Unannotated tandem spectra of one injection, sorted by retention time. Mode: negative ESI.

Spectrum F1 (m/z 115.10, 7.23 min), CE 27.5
m/z:
71.03 97.05 114.91
Int.:
2 1 100

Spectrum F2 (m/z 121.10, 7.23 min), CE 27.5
m/z:
77.04 93.00 120.91
Int.:
7 1 100

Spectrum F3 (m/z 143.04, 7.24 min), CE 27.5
m/z:
96.93 98.94 99.86 114.84 124.97 143.14
Int.:
1 3 1 1 6 100

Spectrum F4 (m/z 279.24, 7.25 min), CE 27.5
m/z:
122.77 179.16 206.92 218.38 224.05 234.61 256.42 257.04 258.00 260.86 261.94 263.99 268.94 270.39
Int.:
7 11 18 25 5 48 12 30 8 100 23 7 5 30

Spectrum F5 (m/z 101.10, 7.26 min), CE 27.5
m/z:
56.97 73.03 100.95
Int.:
2 1 100

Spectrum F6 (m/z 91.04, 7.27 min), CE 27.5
m/z:
58.97 70.99 89.00 90.87
Int.:
4 4 2 100

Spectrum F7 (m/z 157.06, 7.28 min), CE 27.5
m/z:
100.85 111.88 113.00 128.97 137.84 138.92 157.03
Int.:
1 1 6 1 1 8 100

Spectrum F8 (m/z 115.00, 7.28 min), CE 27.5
m/z:
70.89 97.03 115.04
Int.:
3 1 100

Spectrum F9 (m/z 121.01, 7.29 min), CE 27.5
m/z:
77.02 120.95
Int.:
3 100

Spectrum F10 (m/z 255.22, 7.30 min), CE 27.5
m/z:
126.90 137.00 181.20 191.65 211.10 233.09 234.90 236.13 236.88 237.62 238.28 246.24 246.93 255.40
Int.:
3 2 2 6 2 2 2 7 100 6 2 4 14 9

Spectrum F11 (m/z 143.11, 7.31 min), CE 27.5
m/z:
98.98 113.01 114.02 124.90 143.04
Int.:
4 1 1 4 100

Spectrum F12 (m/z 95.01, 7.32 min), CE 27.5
m/z:
76.91 94.96
Int.:
1 100

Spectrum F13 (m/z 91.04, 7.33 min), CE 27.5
m/z:
58.99 70.87 88.97 90.88
Int.:
2 6 1 100

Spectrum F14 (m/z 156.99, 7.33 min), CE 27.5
m/z:
112.91 116.88 129.04 137.97 139.02 157.01
Int.:
7 1 1 1 8 100

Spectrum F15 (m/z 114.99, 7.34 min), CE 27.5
m/z:
71.07 97.08 114.95
Int.:
2 2 100

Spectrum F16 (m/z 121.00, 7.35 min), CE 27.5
m/z:
76.99 120.93
Int.:
2 100

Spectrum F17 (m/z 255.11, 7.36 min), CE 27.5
m/z:
115.19 136.82 167.10 181.99 210.96 232.96 235.99 236.97 237.87 245.59 246.37 247.07 255.11
Int.:
3 4 2 2 7 6 31 100 5 10 5 8 21

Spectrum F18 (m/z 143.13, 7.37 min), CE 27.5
m/z:
96.90 98.98 111.12 113.76 125.05 143.05
Int.:
1 5 1 1 6 100

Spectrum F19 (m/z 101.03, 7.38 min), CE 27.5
m/z:
56.90 82.96 100.95
Int.:
2 1 100

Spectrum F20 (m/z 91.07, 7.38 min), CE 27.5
m/z:
59.00 70.94 88.99 90.89
Int.:
5 6 2 100

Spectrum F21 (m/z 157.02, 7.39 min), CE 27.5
m/z:
70.94 98.95 101.01 112.19 112.93 127.12 129.11 138.04 139.03 157.08
Int.:
1 1 1 1 5 1 1 1 4 100

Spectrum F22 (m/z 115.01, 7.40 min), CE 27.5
m/z:
70.98 96.93 114.94
Int.:
1 2 100

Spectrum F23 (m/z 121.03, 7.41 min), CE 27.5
m/z:
77.01 120.95
Int.:
4 100

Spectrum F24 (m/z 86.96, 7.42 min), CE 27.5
m/z:
86.88
Int.:
100

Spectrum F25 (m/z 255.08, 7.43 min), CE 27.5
m/z:
121.94 157.00 195.64 210.94 216.56 227.26 236.15 237.05 238.06 242.01 244.97 245.87 246.57 255.26
Int.:
4 4 6 12 4 4 18 100 7 5 5 25 7 21

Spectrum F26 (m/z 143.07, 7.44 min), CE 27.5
m/z:
87.15 98.96 125.00 142.96
Int.:
1 3 3 100

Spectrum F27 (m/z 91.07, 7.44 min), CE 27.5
m/z:
58.82 61.09 70.88 88.96 91.06
Int.:
6 1 5 3 100

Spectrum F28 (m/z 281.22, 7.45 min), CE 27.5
m/z:
149.14 193.17 224.14 235.77 237.14 245.24 255.91 258.36 261.91 262.78 264.14 271.82 272.64 280.92
Int.:
11 9 13 19 46 9 26 64 9 100 18 66 9 39

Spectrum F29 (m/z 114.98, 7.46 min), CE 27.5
m/z:
70.94 87.08 96.99 115.04
Int.:
2 1 2 100

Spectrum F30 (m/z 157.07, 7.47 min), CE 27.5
m/z:
94.98 110.99 113.00 129.00 129.95 138.16 139.09 156.95
Int.:
1 1 6 1 1 1 3 100

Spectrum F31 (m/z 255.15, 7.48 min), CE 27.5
m/z:
154.15 158.23 193.27 196.24 199.14 210.14 211.14 232.00 236.04 237.09 237.90 245.87 247.02 254.94
Int.:
6 5 4 6 7 4 16 4 5 100 7 13 4 30

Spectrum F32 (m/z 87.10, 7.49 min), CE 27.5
m/z:
86.99
Int.:
100

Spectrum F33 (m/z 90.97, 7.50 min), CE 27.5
m/z:
58.99 71.08 89.05 90.97
Int.:
2 3 1 100

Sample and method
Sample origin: Rattus norvegicus
MS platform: Thermo Q Exactive Orbitrap
Study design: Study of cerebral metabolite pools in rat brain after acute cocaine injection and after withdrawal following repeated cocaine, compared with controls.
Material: brain tissue
Method: negative mode, reversed phase C18-PFP
Sample: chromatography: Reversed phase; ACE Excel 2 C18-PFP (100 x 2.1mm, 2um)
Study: Cocaine administration and withdrawal
